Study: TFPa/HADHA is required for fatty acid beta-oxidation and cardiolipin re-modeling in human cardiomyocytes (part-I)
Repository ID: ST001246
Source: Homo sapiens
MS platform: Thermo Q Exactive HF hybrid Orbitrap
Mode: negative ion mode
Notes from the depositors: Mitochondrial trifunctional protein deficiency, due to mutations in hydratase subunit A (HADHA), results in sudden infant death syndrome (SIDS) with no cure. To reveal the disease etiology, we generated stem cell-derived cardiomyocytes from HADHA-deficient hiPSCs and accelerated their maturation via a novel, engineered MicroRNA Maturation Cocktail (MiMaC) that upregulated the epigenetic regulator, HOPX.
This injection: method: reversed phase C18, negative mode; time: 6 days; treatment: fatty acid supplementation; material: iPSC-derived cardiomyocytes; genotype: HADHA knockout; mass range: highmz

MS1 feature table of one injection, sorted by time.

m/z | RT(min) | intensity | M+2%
1771.9629 | 3.96 | 2.5e4 | -
1873.9773 | 3.96 | 2.2e4 | -
1776.9912 | 3.96 | 1.7e4 | -
1789.9612 | 3.96 | 1.7e4 | -
1753.9969 | 3.96 | 5.2e4 | 82
1609.0446 | 3.96 | 4.9e4 | -
1807.0118 | 3.96 | 4.0e4 | -
1628.0237 | 3.96 | 3.2e4 | -
1810.0305 | 3.96 | 2.4e4 | -
1629.7863 | 3.96 | 2.3e4 | -
1877.9805 | 3.96 | 1.9e4 | -
1620.0701 | 3.97 | 1.2e5 | -
1760.0101 | 3.97 | 8.0e4 | 58
1814.0139 | 3.97 | 7.5e4 | 69
1715.7653 | 3.97 | 4.2e4 | -
1842.0114 | 3.97 | 3.8e4 | 74
1728.0212 | 3.97 | 3.7e4 | -
1716.3193 | 3.97 | 3.2e4 | 84
1730.0593 | 3.97 | 2.3e4 | -
1533.0403 | 3.97 | 1.7e4 | -
1465.9952 | 3.97 | 1.4e5 | 51
1795.9833 | 3.97 | 7.6e4 | -
1797.9833 | 3.97 | 7.6e4 | 45
1737.0104 | 3.97 | 5.0e4 | -
1835.9907 | 3.97 | 5.0e4 | 64
1902.0368 | 3.97 | 4.2e4 | -
1713.0026 | 3.97 | 3.6e4 | -
1896.0219 | 3.97 | 3.5e4 | 65
1716.2623 | 3.97 | 3.4e4 | -
1773.9723 | 3.97 | 2.7e4 | -
1775.9830 | 3.97 | 2.4e4 | -
1857.9674 | 3.97 | 2.4e4 | 67
1723.0478 | 3.97 | 2.1e4 | -
1574.9881 | 3.97 | 2.0e4 | -
1881.9854 | 3.97 | 1.8e4 | -
1919.0019 | 3.97 | 2.4e4 | -
1905.0123 | 3.98 | 2.1e4 | -
1470.9249 | 3.98 | 5.3e4 | 33
1448.9444 | 3.98 | 3.9e4 | 39
1573.9677 | 3.98 | 2.5e4 | -
1879.9804 | 3.98 | 2.4e4 | -
1783.0026 | 3.99 | 1.7e4 | -
1846.0443 | 4.00 | 8.6e4 | -
1641.0220 | 4.00 | 5.9e4 | -
1786.0342 | 4.00 | 4.1e4 | 77
1797.9989 | 4.00 | 3.9e4 | -
1825.0164 | 4.00 | 3.6e4 | -
1840.0199 | 4.00 | 3.3e4 | -
1662.9967 | 4.00 | 2.7e4 | -
1801.0014 | 4.00 | 2.0e4 | -
1883.9914 | 4.00 | 1.9e4 | -
1845.0071 | 4.00 | 1.9e4 | -
1763.0193 | 4.00 | 3.2e4 | -
1862.0053 | 4.00 | 2.3e4 | 76
1832.0091 | 4.00 | 2.0e4 | -
1782.0217 | 4.00 | 1.9e4 | -
1929.0490 | 4.00 | 1.8e4 | -
1496.9404 | 4.00 | 3.9e4 | -
1690.0222 | 4.01 | 1.0e5 | -
1578.0098 | 4.01 | 7.6e4 | -
1617.0229 | 4.01 | 6.5e4 | -
1848.0222 | 4.01 | 6.4e4 | -
1812.0389 | 4.01 | 6.3e4 | -
1824.0344 | 4.01 | 4.3e4 | -
1492.0079 | 4.01 | 3.4e4 | -
1474.9599 | 4.01 | 3.3e4 | -
1826.0147 | 4.01 | 2.9e4 | -
1809.0337 | 4.01 | 2.4e4 | -
1639.0030 | 4.01 | 2.2e4 | -
1731.0781 | 4.01 | 2.1e4 | -
1646.0741 | 4.02 | 9.1e4 | 24
1732.0927 | 4.02 | 6.6e4 | -
1858.0430 | 4.02 | 3.7e4 | -
1223.7415 | 4.02 | 3.7e4 | 45
1895.0423 | 4.02 | 3.3e4 | -
1949.0445 | 4.02 | 2.5e4 | -
1560.0576 | 4.02 | 2.4e4 | -
1211.7306 | 4.02 | 2.1e4 | -
1735.0985 | 4.02 | 1.9e4 | -
1767.7857 | 4.03 | 4.4e4 | -
1780.0400 | 4.03 | 2.3e4 | -
1852.0347 | 4.03 | 2.2e4 | -
1768.7021 | 4.03 | 2.1e4 | -
1813.0414 | 4.03 | 7.0e4 | -
1866.0438 | 4.03 | 6.7e4 | 73
1209.7259 | 4.03 | 5.9e4 | -
1850.0189 | 4.03 | 5.6e4 | -
1728.0559 | 4.03 | 5.4e4 | 82
1768.3626 | 4.03 | 5.4e4 | 66
1723.0751 | 4.03 | 5.0e4 | -
1774.0932 | 4.03 | 4.7e4 | -
1768.3002 | 4.03 | 4.3e4 | -
1806.0259 | 4.03 | 4.1e4 | 106
1859.0437 | 4.03 | 3.9e4 | -
1888.0239 | 4.03 | 3.7e4 | -
1786.0593 | 4.03 | 3.6e4 | 77
1734.1005 | 4.03 | 3.5e4 | -
1894.0371 | 4.03 | 2.6e4 | -
1556.0172 | 4.03 | 2.3e4 | -
1828.0135 | 4.03 | 2.1e4 | -
1662.0730 | 4.03 | 2.1e4 | -
1645.0590 | 4.03 | 1.2e5 | -
1695.0593 | 4.03 | 1.0e5 | 18
1954.0611 | 4.03 | 3.5e4 | 95
1674.0738 | 4.03 | 3.3e4 | -
1948.0439 | 4.03 | 3.3e4 | -
1683.3442 | 4.03 | 3.1e4 | -
1769.4486 | 4.03 | 2.8e4 | -
1542.0233 | 4.03 | 2.6e4 | -
1672.0689 | 4.03 | 2.2e4 | -
1611.0531 | 4.03 | 2.2e4 | 33
1810.0407 | 4.03 | 1.8e4 | -
1950.0469 | 4.04 | 2.2e4 | -
1891.0267 | 4.04 | 1.9e4 | -
1816.0714 | 4.04 | 4.9e4 | 71
1498.9539 | 4.04 | 3.6e4 | 58
1851.0236 | 4.04 | 4.2e4 | -
1476.9736 | 4.04 | 2.9e4 | -
1640.0804 | 4.05 | 3.4e4 | -
1726.0398 | 4.05 | 1.9e4 | -
1508.0553 | 4.05 | 1.7e4 | 54
1626.0040 | 4.05 | 1.9e4 | -
1789.0425 | 4.06 | 2.5e4 | -
1665.0181 | 4.06 | 9.2e4 | -
1686.9945 | 4.06 | 4.4e4 | -
1738.0207 | 4.06 | 4.3e4 | -
1557.0403 | 4.06 | 3.8e4 | -
1848.0576 | 4.06 | 3.5e4 | -
1472.0737 | 4.06 | 2.9e4 | 40
1593.0278 | 4.06 | 2.7e4 | -
1434.0416 | 4.06 | 1.7e4 | -
1536.0810 | 4.07 | 3.4e4 | -
1534.0725 | 4.07 | 6.3e4 | -
1580.0285 | 4.07 | 3.9e4 | -
1713.0157 | 4.07 | 3.4e4 | -
1433.0365 | 4.07 | 1.8e4 | -
1619.0415 | 4.08 | 1.0e5 | -
1641.0200 | 4.08 | 8.1e4 | -
1660.0855 | 4.08 | 6.6e4 | -
1582.0450 | 4.08 | 5.7e4 | -
1631.0501 | 4.08 | 5.3e4 | -
1621.0506 | 4.08 | 5.1e4 | -
1662.9959 | 4.08 | 4.6e4 | -
1824.0580 | 4.08 | 3.8e4 | 64
1602.0025 | 4.08 | 2.8e4 | -
1800.0138 | 4.08 | 2.7e4 | 85
1568.0295 | 4.08 | 2.3e4 | -
1827.0341 | 4.08 | 2.2e4 | -
1762.0679 | 4.08 | 1.9e4 | -
1652.0277 | 4.09 | 3.8e4 | -
1277.7356 | 4.10 | 2.3e4 | -
1243.7553 | 4.13 | 3.9e4 | -
1279.7337 | 4.13 | 1.7e4 | 61
1303.7770 | 4.13 | 2.0e4 | -
1244.7574 | 4.14 | 3.0e4 | -
1647.0757 | 4.14 | 1.8e4 | -
1557.0378 | 4.14 | 4.3e4 | -
1566.0229 | 4.14 | 2.7e4 | -
1486.0756 | 4.14 | 2.2e4 | -
1627.0111 | 4.14 | 2.0e4 | -
1658.0789 | 4.15 | 6.5e4 | 49
1533.0402 | 4.15 | 6.1e4 | 43
1684.0963 | 4.15 | 5.2e4 | 50
1544.0407 | 4.15 | 5.2e4 | -
1721.0831 | 4.15 | 5.0e4 | -
1646.0693 | 4.15 | 3.5e4 | -
1706.0787 | 4.15 | 3.5e4 | 82
1622.1006 | 4.15 | 3.0e4 | 41
1712.0418 | 4.15 | 2.9e4 | -
1618.0548 | 4.15 | 2.4e4 | -
1551.0778 | 4.15 | 2.2e4 | 53
1606.0403 | 4.15 | 8.1e4 | -
1560.0904 | 4.15 | 6.8e4 | 45
1628.0211 | 4.15 | 5.4e4 | -
1583.0571 | 4.15 | 4.3e4 | -
1530.0805 | 4.15 | 2.7e4 | -
1506.0251 | 4.15 | 2.6e4 | -
1546.0592 | 4.15 | 1.2e5 | 41
1572.0751 | 4.15 | 1.2e5 | 45
1594.0585 | 4.15 | 7.0e4 | 63
1568.0399 | 4.15 | 6.6e4 | 99
1517.0131 | 4.15 | 6.6e4 | -
1446.0551 | 4.15 | 4.8e4 | -
1507.0304 | 4.15 | 4.6e4 | 48
1555.0198 | 4.15 | 4.4e4 | -
1241.7753 | 4.15 | 4.1e4 | -
1652.0244 | 4.15 | 3.5e4 | -
1524.1062 | 4.15 | 3.3e4 | 43
1558.0455 | 4.15 | 2.7e4 | -
1575.9797 | 4.15 | 2.6e4 | 108
1492.0114 | 4.15 | 2.6e4 | -
1600.0252 | 4.15 | 2.6e4 | -
1531.0212 | 4.15 | 2.1e4 | -
1528.9961 | 4.15 | 2.1e4 | -
1485.0725 | 4.15 | 2.0e4 | -
1516.0103 | 4.16 | 8.4e4 | -
1520.0351 | 4.16 | 6.7e4 | -
1479.7059 | 4.16 | 5.2e4 | 35
1425.0178 | 4.16 | 4.9e4 | 34
1537.0201 | 4.16 | 3.3e4 | 56
1515.0221 | 4.16 | 3.1e4 | -
1540.0042 | 4.16 | 2.3e4 | -
1614.0560 | 4.16 | 2.0e4 | -
1616.0272 | 4.16 | 1.7e4 | -
1367.6883 | 4.17 | 3.2e4 | 32
1361.7174 | 4.17 | 2.5e4 | 35
1283.6638 | 4.17 | 1.7e4 | -
1285.6853 | 4.17 | 1.1e5 | 31
1397.7013 | 4.17 | 2.9e4 | 39
1823.8505 | 4.17 | 2.0e4 | 51
1774.7056 | 4.18 | 7.6e4 | -
1771.7014 | 4.19 | 1.1e5 | 107
1781.7296 | 4.19 | 4.9e4 | 70
1775.7064 | 4.19 | 4.1e4 | -
1463.7115 | 4.19 | 2.4e4 | 37
1322.6815 | 4.19 | 2.2e4 | 35
1387.7955 | 4.19 | 1.8e4 | 36
1423.7144 | 4.19 | 4.2e4 | -
1717.9060 | 4.19 | 3.8e4 | 50
1505.7213 | 4.20 | 6.1e4 | 47
1451.0381 | 4.20 | 2.0e4 | 33
1237.6970 | 4.20 | 7.9e4 | 60
1393.7040 | 4.20 | 5.2e4 | 33
1640.0644 | 4.20 | 4.3e4 | -
1794.0907 | 4.20 | 2.0e4 | 71
1521.0505 | 4.20 | 5.1e4 | -
1671.0778 | 4.20 | 2.4e4 | -
1264.7214 | 4.21 | 2.5e4 | 33
1758.1000 | 4.21 | 2.1e4 | 48
1618.0794 | 4.21 | 1.1e5 | 54
1201.7187 | 4.21 | 6.2e4 | 37
1420.0732 | 4.21 | 2.4e4 | -
1544.8721 | 4.21 | 2.3e4 | -
1658.0700 | 4.22 | 6.7e4 | -
1772.1079 | 4.22 | 5.1e4 | 57
1669.0588 | 4.22 | 4.0e4 | -
1578.4980 | 4.22 | 2.0e4 | -
1634.0749 | 4.22 | 1.4e5 | -
1559.0517 | 4.22 | 1.4e5 | 54
1567.0593 | 4.22 | 9.6e4 | 93
1247.7242 | 4.22 | 9.3e4 | 28
1594.0518 | 4.22 | 7.2e4 | -
1655.0461 | 4.22 | 6.9e4 | -
1544.0410 | 4.22 | 6.8e4 | -
1386.9357 | 4.22 | 6.5e4 | -
1547.8379 | 4.22 | 5.9e4 | 57
1541.0448 | 4.22 | 5.8e4 | -
1343.7433 | 4.22 | 4.9e4 | -
1533.0390 | 4.22 | 4.3e4 | 83
1642.0788 | 4.22 | 4.1e4 | -
1764.0749 | 4.22 | 3.6e4 | -
1756.1188 | 4.22 | 3.2e4 | -
1329.7274 | 4.22 | 3.0e4 | 29
1587.0234 | 4.22 | 2.8e4 | -
1604.0098 | 4.22 | 2.7e4 | -
1548.7740 | 4.22 | 2.3e4 | -
1704.0642 | 4.22 | 2.2e4 | -
1679.0679 | 4.22 | 1.9e4 | -
1778.0951 | 4.22 | 1.8e4 | -
1448.0223 | 4.22 | 1.8e4 | -
1691.0036 | 4.22 | 1.8e4 | -
1623.0964 | 4.22 | 1.8e4 | -
1577.0874 | 4.22 | 1.7e4 | -
1474.0872 | 4.22 | 8.2e4 | 39
1628.0037 | 4.22 | 7.4e4 | -
1548.3123 | 4.22 | 6.7e4 | 45
1581.0359 | 4.22 | 6.1e4 | -
1388.9404 | 4.22 | 3.7e4 | -
1728.0508 | 4.22 | 3.3e4 | 67
1638.0468 | 4.22 | 3.1e4 | -
1673.0952 | 4.22 | 2.7e4 | -
1549.3812 | 4.22 | 2.5e4 | -
1449.0446 | 4.22 | 2.4e4 | -
1675.0414 | 4.23 | 3.5e4 | 54
1283.7225 | 4.23 | 2.9e4 | 36
1550.2714 | 4.23 | 2.3e4 | -
1612.0657 | 4.23 | 2.2e4 | -
1298.8771 | 4.23 | 2.1e4 | -
1651.0620 | 4.23 | 1.9e4 | -
1750.0606 | 4.23 | 1.9e4 | 99
1667.0850 | 4.23 | 1.1e5 | -
1592.0386 | 4.23 | 9.9e4 | -
1630.0169 | 4.23 | 7.9e4 | -
1734.0679 | 4.23 | 4.2e4 | 60
1543.0473 | 4.23 | 2.9e4 | -
1562.0642 | 4.23 | 2.8e4 | -
1624.1059 | 4.23 | 2.6e4 | 36
1450.0777 | 4.23 | 2.3e4 | -
1998.2399 | 4.23 | 1.8e4 | -
1576.0847 | 4.23 | 1.8e4 | -
1297.8755 | 4.23 | 2.6e4 | -
1737.0485 | 4.23 | 2.0e4 | -
1666.0807 | 4.24 | 1.4e5 | -
1629.0092 | 4.24 | 8.3e4 | -
1477.0478 | 4.24 | 7.7e4 | -
1387.9382 | 4.24 | 6.2e4 | -
1557.1050 | 4.24 | 2.6e4 | -
1588.0932 | 4.24 | 2.5e4 | -
1272.8497 | 4.24 | 2.4e4 | -
1451.0927 | 4.24 | 2.1e4 | -
1670.1049 | 4.24 | 1.9e4 | -
1631.0313 | 4.24 | 5.2e4 | -
1501.0485 | 4.24 | 3.5e4 | -
1479.0568 | 4.24 | 3.2e4 | -
1710.0011 | 4.24 | 1.9e4 | -
1586.0758 | 4.25 | 7.3e4 | -
1608.0595 | 4.25 | 7.0e4 | -
1277.7147 | 4.25 | 1.2e5 | 62
1301.7600 | 4.25 | 1.2e5 | -
1304.7314 | 4.25 | 3.6e4 | 29
1671.1110 | 4.25 | 1.8e4 | -
1303.7670 | 4.26 | 3.5e4 | -
1243.7446 | 4.26 | 7.5e4 | -
1287.7470 | 4.26 | 3.7e4 | -
1369.7482 | 4.26 | 2.0e4 | -
1323.7433 | 4.26 | 2.3e4 | 43
1527.0655 | 4.28 | 1.3e5 | 47
1656.0551 | 4.28 | 9.3e4 | -
1207.7617 | 4.28 | 3.4e4 | -
1740.0358 | 4.28 | 2.4e4 | -
1681.0776 | 4.28 | 2.2e4 | -
1678.0555 | 4.28 | 2.1e4 | -
1739.0604 | 4.28 | 2.0e4 | -
1596.0657 | 4.28 | 4.1e4 | -
1530.0787 | 4.28 | 2.1e4 | -
1205.7545 | 4.29 | 1.1e5 | -
1613.0654 | 4.29 | 1.1e5 | -
1584.0589 | 4.29 | 7.7e4 | -
1768.0743 | 4.29 | 5.0e4 | -
1575.1006 | 4.29 | 4.7e4 | -
1566.0715 | 4.29 | 4.6e4 | -
1516.0606 | 4.29 | 2.3e4 | 46
1724.0744 | 4.29 | 1.8e4 | -
1774.1072 | 4.29 | 1.7e4 | -
1639.0851 | 4.29 | 9.0e4 | 60
1606.0408 | 4.29 | 4.9e4 | -
1555.0947 | 4.29 | 2.5e4 | -
1513.0337 | 4.30 | 2.9e4 | -
1563.0497 | 4.30 | 1.1e5 | -
1720.0732 | 4.30 | 7.1e4 | -
1553.0799 | 4.30 | 5.9e4 | -
1645.0544 | 4.30 | 5.7e4 | -
1769.0797 | 4.30 | 4.8e4 | -
1742.0537 | 4.30 | 4.2e4 | -
1667.0227 | 4.30 | 2.2e4 | -
1503.0603 | 4.30 | 2.1e4 | -
1718.0551 | 4.30 | 5.8e4 | -
1620.0433 | 4.30 | 4.4e4 | -
1632.0539 | 4.30 | 4.2e4 | -
1708.0965 | 4.30 | 3.2e4 | -
1642.0139 | 4.31 | 2.4e4 | -
1231.7695 | 4.31 | 1.2e5 | 31
1719.0636 | 4.33 | 6.6e4 | -
1590.0694 | 4.33 | 5.8e4 | -
1794.0938 | 4.33 | 4.7e4 | -
1796.1037 | 4.33 | 3.0e4 | -
1710.1091 | 4.33 | 2.0e4 | -
1499.0802 | 4.33 | 2.0e4 | 35
1820.1110 | 4.34 | 2.0e4 | 52
1668.0375 | 4.34 | 5.2e4 | -
1644.0287 | 4.34 | 3.5e4 | -
1798.1327 | 4.34 | 3.3e4 | -
1646.0630 | 4.35 | 8.0e4 | -
1524.0858 | 4.35 | 7.1e4 | 39
1623.0556 | 4.35 | 4.2e4 | -
1523.0776 | 4.35 | 3.4e4 | -
1714.0243 | 4.35 | 3.0e4 | -
1545.0627 | 4.35 | 2.4e4 | -
1775.1260 | 4.35 | 1.8e4 | -
1621.0519 | 4.35 | 6.7e4 | -
1586.0433 | 4.36 | 1.3e5 | 71
1715.0306 | 4.36 | 1.1e5 | 64
1637.0866 | 4.36 | 1.1e5 | -
1692.0351 | 4.36 | 6.8e4 | -
1539.0488 | 4.36 | 6.5e4 | 96
1622.0598 | 4.36 | 6.2e4 | -
1504.0640 | 4.36 | 5.5e4 | 41
1571.0338 | 4.36 | 5.2e4 | 53
1633.0615 | 4.36 | 4.8e4 | -
1514.0397 | 4.36 | 3.4e4 | -
1593.0055 | 4.36 | 3.1e4 | -
1538.0392 | 4.36 | 2.8e4 | -
1729.0787 | 4.36 | 2.2e4 | -
1494.0351 | 4.36 | 2.1e4 | 93
1751.9983 | 4.36 | 1.9e4 | -
1791.0341 | 4.36 | 1.8e4 | 79
1530.9947 | 4.36 | 1.7e4 | -
1614.0758 | 4.37 | 7.1e4 | -
1955.2725 | 4.37 | 5.2e4 | 60
1709.0071 | 4.37 | 3.2e4 | 47
1554.0827 | 4.37 | 3.2e4 | -
1651.0505 | 4.37 | 2.7e4 | -
1521.0644 | 4.37 | 2.3e4 | -
1394.9005 | 4.37 | 2.3e4 | -
1464.0252 | 4.37 | 2.2e4 | 51
1329.7128 | 4.37 | 2.0e4 | -
1367.7676 | 4.37 | 1.0e5 | 30
1518.0770 | 4.37 | 8.0e4 | 52
1339.7351 | 4.37 | 5.0e4 | 32
1343.7252 | 4.37 | 4.3e4 | 62
